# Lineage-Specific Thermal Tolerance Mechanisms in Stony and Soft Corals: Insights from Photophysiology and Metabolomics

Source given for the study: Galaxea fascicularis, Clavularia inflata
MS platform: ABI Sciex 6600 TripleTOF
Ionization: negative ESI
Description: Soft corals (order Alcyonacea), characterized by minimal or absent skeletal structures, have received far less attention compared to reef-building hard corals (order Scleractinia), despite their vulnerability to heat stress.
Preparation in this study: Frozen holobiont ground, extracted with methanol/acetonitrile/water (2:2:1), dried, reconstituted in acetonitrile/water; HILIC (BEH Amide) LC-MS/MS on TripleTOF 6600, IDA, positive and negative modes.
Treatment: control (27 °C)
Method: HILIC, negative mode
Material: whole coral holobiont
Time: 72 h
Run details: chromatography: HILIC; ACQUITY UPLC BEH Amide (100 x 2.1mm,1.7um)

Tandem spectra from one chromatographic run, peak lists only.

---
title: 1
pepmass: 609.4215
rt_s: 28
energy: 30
masses: [325.147,353.178,607.439,609.424]
heights: [7,6,14,999]

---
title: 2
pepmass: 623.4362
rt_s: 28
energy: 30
masses: [311.165,339.161,609.422,623.437]
heights: [11,9,15,999]

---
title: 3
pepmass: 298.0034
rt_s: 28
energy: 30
masses: [159.031,183.012,184.016,185.025,218.045]
heights: [59,212,651,144,999]

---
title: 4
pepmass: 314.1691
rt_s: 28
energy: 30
masses: [120.056,175.029,185.009,186.015,187.021,198.034,234.040,298.152,314.167]
heights: [8,37,39,79,26,10,187,25,999]

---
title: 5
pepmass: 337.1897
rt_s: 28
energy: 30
masses: [96.961,183.012,184.020,223.040,323.157,323.174,337.185]
heights: [20,11,13,6,8,10,999]

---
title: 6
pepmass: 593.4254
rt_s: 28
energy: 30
masses: [309.150,337.181,593.424]
heights: [8,12,999]

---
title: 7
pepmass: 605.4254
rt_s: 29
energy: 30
masses: [323.170,593.422,605.426]
heights: [10,55,999]

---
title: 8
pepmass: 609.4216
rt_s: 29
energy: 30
masses: [325.148,353.177,609.422]
heights: [8,6,999]

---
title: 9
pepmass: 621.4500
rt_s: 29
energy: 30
masses: [337.184,609.427,621.444]
heights: [7,30,999]

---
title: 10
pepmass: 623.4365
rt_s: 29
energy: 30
masses: [311.167,339.161,621.450,623.435]
heights: [6,9,7,999]

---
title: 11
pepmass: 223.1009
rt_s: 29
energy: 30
masses: [66.000,79.959,96.961,223.103]
heights: [48,92,999,183]

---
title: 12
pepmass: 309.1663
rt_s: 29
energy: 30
masses: [79.958,96.959,183.013,184.020,197.024,209.025,309.162]
heights: [6,96,12,17,6,6,999]

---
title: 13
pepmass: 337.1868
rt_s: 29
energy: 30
masses: [79.959,96.959,184.019,223.046,237.060,275.170,281.143,309.147,337.184]
heights: [7,21,7,6,7,58,5,9,999]

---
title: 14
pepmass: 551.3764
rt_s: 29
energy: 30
masses: [295.135,549.623,551.375]
heights: [32,9,999]

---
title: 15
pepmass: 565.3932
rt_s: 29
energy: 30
masses: [309.151,565.392]
heights: [28,999]

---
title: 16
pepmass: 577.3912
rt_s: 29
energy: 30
masses: [265.151,309.165,321.156,323.168,565.387,577.392]
heights: [5,8,6,13,96,999]

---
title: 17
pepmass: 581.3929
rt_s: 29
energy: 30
masses: [325.144,581.390]
heights: [20,999]

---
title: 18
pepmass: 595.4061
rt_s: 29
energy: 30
masses: [339.162,581.381,595.404]
heights: [19,8,999]

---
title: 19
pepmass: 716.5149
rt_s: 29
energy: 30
masses: [595.400,716.515]
heights: [8,999]

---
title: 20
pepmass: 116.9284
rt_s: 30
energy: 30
masses: [99.927]
heights: [999]

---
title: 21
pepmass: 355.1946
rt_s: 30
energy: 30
masses: [183.009,355.194]
heights: [40,999]

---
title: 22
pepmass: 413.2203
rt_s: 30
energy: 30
masses: [80.965,96.009,96.960,159.973,355.190,413.219]
heights: [360,15,17,19,21,999]

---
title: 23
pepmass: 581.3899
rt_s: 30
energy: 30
masses: [325.141,325.152,579.538,581.391]
heights: [9,8,6,999]

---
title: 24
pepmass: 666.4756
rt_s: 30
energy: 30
masses: [410.236,664.356,666.478]
heights: [15,5,999]

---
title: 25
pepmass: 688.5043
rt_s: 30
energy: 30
masses: [666.479,688.506]
heights: [31,999]

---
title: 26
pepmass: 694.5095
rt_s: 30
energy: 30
masses: [410.236,688.512,692.299,694.509]
heights: [9,6,5,999]

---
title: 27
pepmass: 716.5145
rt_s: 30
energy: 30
masses: [460.270,694.509,716.519]
heights: [5,29,999]

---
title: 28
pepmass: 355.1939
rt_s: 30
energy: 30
masses: [183.010,355.195]
heights: [38,999]

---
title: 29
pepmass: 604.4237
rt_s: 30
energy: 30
masses: [348.184,355.194,604.426]
heights: [33,9,999]

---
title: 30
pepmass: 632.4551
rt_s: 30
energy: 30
masses: [348.182,604.421,632.456]
heights: [15,8,999]

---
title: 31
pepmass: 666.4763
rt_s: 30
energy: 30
masses: [410.236,666.477]
heights: [13,999]

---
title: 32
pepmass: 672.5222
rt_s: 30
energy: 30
masses: [388.253,666.481,672.524]
heights: [9,30,999]

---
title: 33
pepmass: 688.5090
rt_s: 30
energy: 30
masses: [672.526,688.506]
heights: [37,999]

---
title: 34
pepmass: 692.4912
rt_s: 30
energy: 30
masses: [410.238,688.523,692.493]
heights: [8,7,999]

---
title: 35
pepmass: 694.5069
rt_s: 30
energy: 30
masses: [410.233,692.497,694.508]
heights: [9,5,999]

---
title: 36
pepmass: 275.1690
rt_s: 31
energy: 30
masses: [79.959,80.966,119.990,195.066,275.172]
heights: [999,90,59,41,611]

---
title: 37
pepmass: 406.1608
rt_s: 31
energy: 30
masses: [124.041,156.066,341.181]
heights: [776,999,141]

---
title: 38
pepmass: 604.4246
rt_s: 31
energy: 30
masses: [348.186,604.428]
heights: [37,999]

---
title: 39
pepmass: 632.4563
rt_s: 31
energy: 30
masses: [348.183,604.430,632.461]
heights: [13,14,999]

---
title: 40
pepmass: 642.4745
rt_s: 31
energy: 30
masses: [386.239,388.254,642.482]
heights: [7,5,999]

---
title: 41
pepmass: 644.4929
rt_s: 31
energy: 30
masses: [388.253,642.453]
heights: [999,342]

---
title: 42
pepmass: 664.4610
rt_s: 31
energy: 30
masses: [644.499,664.466]
heights: [309,999]

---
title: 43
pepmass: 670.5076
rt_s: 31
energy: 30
masses: [388.253,670.512]
heights: [14,999]

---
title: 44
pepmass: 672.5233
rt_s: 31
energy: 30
masses: [388.254,670.517,672.528]
heights: [10,7,999]

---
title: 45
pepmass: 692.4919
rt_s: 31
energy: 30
masses: [410.236,672.530,692.495]
heights: [9,125,999]

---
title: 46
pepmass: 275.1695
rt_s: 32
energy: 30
masses: [79.959,80.966,275.172]
heights: [999,222,503]

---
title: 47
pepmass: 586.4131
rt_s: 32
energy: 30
masses: [327.165,330.173,586.415]
heights: [35,36,999]

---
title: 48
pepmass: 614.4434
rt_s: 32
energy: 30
masses: [330.174,358.205,614.448]
heights: [9,15,999]

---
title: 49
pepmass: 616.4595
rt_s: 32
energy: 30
masses: [360.221,388.252,616.463]
heights: [20,5,999]

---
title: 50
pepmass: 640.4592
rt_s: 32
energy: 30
masses: [384.219,616.465,638.428,640.463]
heights: [7,78,5,999]

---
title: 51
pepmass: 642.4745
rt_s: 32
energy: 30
masses: [388.253,642.480]
heights: [11,999]
